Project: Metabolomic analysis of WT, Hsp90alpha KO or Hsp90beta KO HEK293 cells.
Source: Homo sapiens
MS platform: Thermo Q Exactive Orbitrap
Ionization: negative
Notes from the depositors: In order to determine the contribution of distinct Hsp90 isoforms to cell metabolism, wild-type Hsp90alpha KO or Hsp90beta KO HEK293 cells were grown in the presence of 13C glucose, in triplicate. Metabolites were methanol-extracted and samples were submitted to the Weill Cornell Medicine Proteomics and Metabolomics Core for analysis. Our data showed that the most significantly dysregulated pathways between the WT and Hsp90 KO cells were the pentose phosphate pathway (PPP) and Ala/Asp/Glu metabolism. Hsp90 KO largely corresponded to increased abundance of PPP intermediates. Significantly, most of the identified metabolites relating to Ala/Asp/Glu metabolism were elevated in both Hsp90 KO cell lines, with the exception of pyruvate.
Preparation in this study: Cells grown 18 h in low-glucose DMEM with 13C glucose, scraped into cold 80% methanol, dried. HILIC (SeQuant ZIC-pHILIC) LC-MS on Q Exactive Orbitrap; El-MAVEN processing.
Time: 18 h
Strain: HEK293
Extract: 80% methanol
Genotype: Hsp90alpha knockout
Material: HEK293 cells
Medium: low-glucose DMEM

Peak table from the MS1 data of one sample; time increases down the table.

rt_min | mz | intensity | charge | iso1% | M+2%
9.75 | 166.062 | 7.4e4 | - | - | -
9.75 | 342.119 | 6.5e4 | - | - | -
9.75 | 166.051 | 5.3e4 | - | - | -
9.75 | 199.098 | 5.0e4 | - | - | -
9.77 | 154.055 | 2.8e5 | - | - | -
9.77 | 348.140 | 2.0e5 | - | - | -
9.77 | 154.070 | 1.9e5 | - | - | -
9.77 | 162.041 | 1.8e5 | - | - | -
9.77 | 416.201 | 1.1e5 | - | - | -
9.77 | 216.028 | 9.7e4 | - | - | -
9.77 | 165.051 | 8.9e4 | - | - | -
9.77 | 228.039 | 8.3e4 | - | - | -
9.77 | 191.075 | 5.7e4 | - | - | -
9.79 | 237.109 | 3.3e5 | - | - | -
9.79 | 424.154 | 1.2e5 | - | - | -
9.79 | 406.125 | 1.0e5 | - | - | -
9.79 | 162.077 | 9.1e4 | - | - | -
9.79 | 290.088 | 7.4e4 | - | - | -
9.79 | 83.647 | 4.1e4 | - | - | -
9.81 | 202.083 | 2.6e5 | - | - | -
9.81 | 111.009 | 1.5e5 | - | - | -
9.81 | 93.335 | 1.4e5 | - | - | -
9.81 | 339.142 | 1.3e5 | - | - | -
9.81 | 285.132 | 1.2e5 | - | - | -
9.81 | 156.912 | 1.1e5 | - | - | -
9.81 | 275.065 | 9.2e4 | - | - | -
9.81 | 178.007 | 8.4e4 | - | - | -
9.81 | 411.165 | 7.6e4 | - | - | -
9.81 | 171.041 | 6.6e4 | - | - | -
9.81 | 329.139 | 6.2e4 | - | - | -
9.81 | 225.062 | 6.0e4 | - | - | -
9.81 | 270.003 | 5.0e4 | - | - | -
9.83 | 155.059 | 4.1e5 | - | - | -
9.83 | 274.124 | 2.4e5 | - | - | -
9.83 | 273.120 | 2.3e5 | - | - | -
9.83 | 184.073 | 2.3e5 | - | - | -
9.83 | 136.052 | 2.0e5 | - | - | -
9.83 | 232.065 | 1.6e5 | - | - | -
9.83 | 170.043 | 1.1e5 | - | - | -
9.83 | 89.037 | 1.0e5 | - | - | -
9.83 | 325.127 | 9.3e4 | - | - | -
9.83 | 71.014 | 8.6e4 | - | - | -
9.83 | 166.497 | 7.9e4 | - | - | -
9.83 | 329.040 | 7.8e4 | - | - | -
9.83 | 94.030 | 7.1e4 | - | - | -
9.83 | 212.075 | 6.3e4 | - | - | -
9.83 | 448.154 | 6.3e4 | - | - | -
9.83 | 268.104 | 5.8e4 | - | - | -
9.83 | 359.109 | 3.4e4 | - | - | -
9.85 | 331.114 | 3.7e5 | - | - | -
9.85 | 154.087 | 3.0e5 | - | - | -
9.85 | 105.038 | 3.0e5 | - | - | -
9.85 | 176.010 | 2.9e5 | - | - | -
9.85 | 239.077 | 2.7e5 | - | - | -
9.85 | 118.058 | 2.6e5 | - | - | -
9.85 | 212.021 | 2.4e5 | - | - | -
9.85 | 321.113 | 2.0e5 | - | - | -
9.85 | 288.056 | 1.7e5 | - | - | -
9.85 | 412.142 | 1.6e5 | - | - | -
9.85 | 88.043 | 1.4e5 | - | - | -
9.85 | 118.065 | 1.3e5 | - | - | -
9.85 | 118.038 | 1.2e5 | - | - | -
9.85 | 237.124 | 1.1e5 | - | - | -
9.85 | 400.131 | 1.0e5 | - | - | -
9.85 | 394.114 | 9.7e4 | - | - | -
9.85 | 214.018 | 7.8e4 | - | - | -
9.85 | 118.063 | 7.8e4 | - | - | -
9.85 | 229.080 | 7.6e4 | - | - | -
9.85 | 239.040 | 7.0e4 | - | - | -
9.85 | 141.048 | 6.3e4 | - | - | -
9.85 | 390.148 | 6.0e4 | - | - | -
9.85 | 365.051 | 3.3e4 | - | - | -
9.87 | 118.042 | 4.1e5 | - | - | -
9.87 | 149.055 | 3.9e5 | - | - | -
9.87 | 335.077 | 1.2e5 | - | - | -
9.87 | 252.039 | 7.2e4 | - | - | -
9.87 | 274.021 | 6.8e4 | - | - | -
9.87 | 203.029 | 4.6e4 | - | - | -
9.89 | 242.052 | 9.6e4 | - | - | -
9.89 | 238.010 | 8.7e4 | - | - | -
9.89 | 283.053 | 8.2e4 | - | - | -
9.89 | 180.042 | 7.2e4 | - | - | -
9.89 | 187.080 | 6.9e4 | - | - | -
9.89 | 370.151 | 6.8e4 | - | - | -
9.89 | 244.094 | 6.4e4 | - | - | -
9.89 | 341.094 | 5.7e4 | - | - | -
9.89 | 150.020 | 5.4e4 | - | - | -
9.89 | 71.761 | 4.9e4 | - | - | -
9.89 | 183.103 | 4.1e4 | - | - | -
9.91 | 292.069 | 2.5e5 | - | - | -
9.91 | 191.067 | 2.4e5 | - | - | -
9.91 | 236.065 | 1.3e5 | - | - | -
9.91 | 386.083 | 1.0e5 | - | - | -
9.91 | 276.040 | 9.8e4 | - | - | -
9.91 | 398.094 | 7.4e4 | - | - | -
9.91 | 438.128 | 7.3e4 | - | - | -
9.91 | 179.046 | 6.7e4 | - | - | -
9.91 | 217.058 | 6.5e4 | - | - | -
9.91 | 277.086 | 6.4e4 | - | - | -
9.91 | 422.094 | 5.9e4 | - | - | -
9.91 | 392.066 | 4.6e4 | - | - | -
9.91 | 394.146 | 4.3e4 | - | - | -
9.91 | 331.056 | 4.0e4 | - | - | -
9.91 | 280.097 | 3.8e4 | - | - | -
9.91 | 229.378 | 3.7e4 | - | - | -
9.93 | 285.064 | 3.9e5 | - | - | -
9.93 | 251.063 | 3.7e5 | - | - | -
9.93 | 261.064 | 3.5e5 | - | - | -
9.93 | 194.049 | 2.4e5 | - | - | -
9.93 | 332.112 | 1.2e5 | - | - | -
9.93 | 293.093 | 9.3e4 | - | - | -
9.93 | 239.082 | 7.8e4 | - | - | -
9.93 | 144.077 | 6.0e4 | - | - | -
9.93 | 319.100 | 5.9e4 | - | - | -
9.93 | 165.067 | 4.6e4 | - | - | -
9.95 | 248.053 | 3.2e5 | - | - | -
9.95 | 342.074 | 3.2e5 | - | - | -
9.95 | 288.076 | 3.1e5 | - | - | -
9.95 | 118.047 | 3.0e5 | - | - | -
9.95 | 165.971 | 2.1e5 | - | - | -
9.95 | 99.009 | 1.9e5 | - | - | -
9.95 | 376.045 | 1.6e5 | - | - | -
9.95 | 166.026 | 6.8e4 | - | - | -
9.95 | 133.052 | 6.8e4 | - | - | -
9.95 | 227.971 | 6.7e4 | - | - | -
9.95 | 296.092 | 6.6e4 | - | - | -
9.95 | 289.058 | 6.4e4 | - | - | -
9.95 | 150.056 | 4.9e4 | - | - | -
9.95 | 127.076 | 4.7e4 | - | - | -
9.95 | 290.062 | 3.7e4 | - | - | -
9.95 | 191.076 | 3.6e4 | - | - | -
9.95 | 234.158 | 3.3e4 | - | - | -
9.97 | 161.057 | 4.4e5 | 1 | 5 | -
9.97 | 190.015 | 3.3e5 | - | - | -
9.97 | 301.059 | 1.6e5 | - | - | -
9.97 | 194.059 | 1.3e5 | - | - | -
9.97 | 277.059 | 1.3e5 | - | - | -
9.97 | 265.048 | 1.1e5 | - | - | -
9.97 | 156.991 | 8.6e4 | - | - | -
9.97 | 167.968 | 7.7e4 | - | - | -
9.97 | 327.046 | 5.6e4 | - | - | -
9.97 | 325.039 | 4.0e4 | - | - | -
9.97 | 135.020 | 3.7e4 | - | - | -
9.97 | 88.988 | 3.7e4 | - | - | -
9.97 | 85.004 | 3.4e4 | - | - | -
9.99 | 392.040 | 2.2e5 | - | - | -
9.99 | 450.129 | 1.4e5 | - | - | -
9.99 | 566.145 | 9.3e4 | - | - | -
9.99 | 208.985 | 9.2e4 | - | - | -
9.99 | 386.011 | 8.8e4 | - | - | -
9.99 | 243.966 | 7.0e4 | - | - | -
9.99 | 460.167 | 5.5e4 | - | - | -
9.99 | 276.063 | 5.4e4 | - | - | -
10.01 | 155.002 | 4.3e5 | - | - | -
10.01 | 310.091 | 4.2e5 | - | - | -
10.01 | 211.001 | 3.4e5 | - | - | -
10.01 | 370.058 | 2.8e5 | - | - | -
10.01 | 467.089 | 1.6e5 | - | - | -
10.01 | 216.018 | 1.1e5 | - | - | -
10.01 | 304.071 | 1.1e5 | - | - | -
10.01 | 221.025 | 9.3e4 | - | - | -
10.01 | 587.162 | 8.0e4 | - | - | -
10.01 | 207.938 | 7.0e4 | - | - | -
10.01 | 402.006 | 6.6e4 | - | - | -
10.01 | 331.145 | 6.6e4 | - | - | -
10.01 | 167.046 | 5.5e4 | - | - | -
10.01 | 436.113 | 5.0e4 | - | - | -
10.01 | 511.160 | 4.7e4 | - | - | -
10.01 | 109.012 | 4.2e4 | - | - | -
10.01 | 201.113 | 3.8e4 | - | - | -
10.03 | 206.010 | 1.6e5 | - | - | -
10.03 | 418.001 | 1.4e5 | - | - | -
10.03 | 527.088 | 9.3e4 | - | - | -
10.03 | 218.078 | 8.8e4 | - | - | -
10.03 | 286.978 | 8.4e4 | - | - | -
10.03 | 592.106 | 8.0e4 | - | - | -
10.03 | 213.008 | 7.5e4 | - | - | -
10.03 | 157.062 | 6.1e4 | - | - | -
10.03 | 292.059 | 5.9e4 | - | - | -
10.03 | 101.036 | 4.0e4 | - | - | -
10.05 | 79.957 | 2.2e5 | - | - | -
10.05 | 322.088 | 1.9e5 | - | - | -
10.05 | 543.016 | 8.9e4 | - | - | -
10.05 | 328.963 | 6.5e4 | - | - | -
10.05 | 404.104 | 6.4e4 | - | - | -
10.05 | 652.108 | 5.4e4 | - | - | -
10.05 | 140.072 | 5.2e4 | - | - | -
10.05 | 169.025 | 5.2e4 | - | - | -
10.05 | 243.099 | 4.6e4 | - | - | -
10.05 | 168.067 | 3.7e4 | - | - | -
10.07 | 505.107 | 1.8e5 | - | - | -
10.07 | 630.126 | 1.3e5 | - | - | -
10.07 | 396.018 | 1.2e5 | - | - | -
10.07 | 184.062 | 7.3e4 | - | - | -
10.07 | 755.148 | 7.0e4 | - | - | -
10.07 | 130.426 | 6.5e4 | - | - | -
10.07 | 170.997 | 6.1e4 | - | - | -
10.07 | 158.127 | 4.3e4 | - | - | -
10.07 | 264.160 | 3.5e4 | - | - | -
10.09 | 521.033 | 3.8e5 | - | - | -
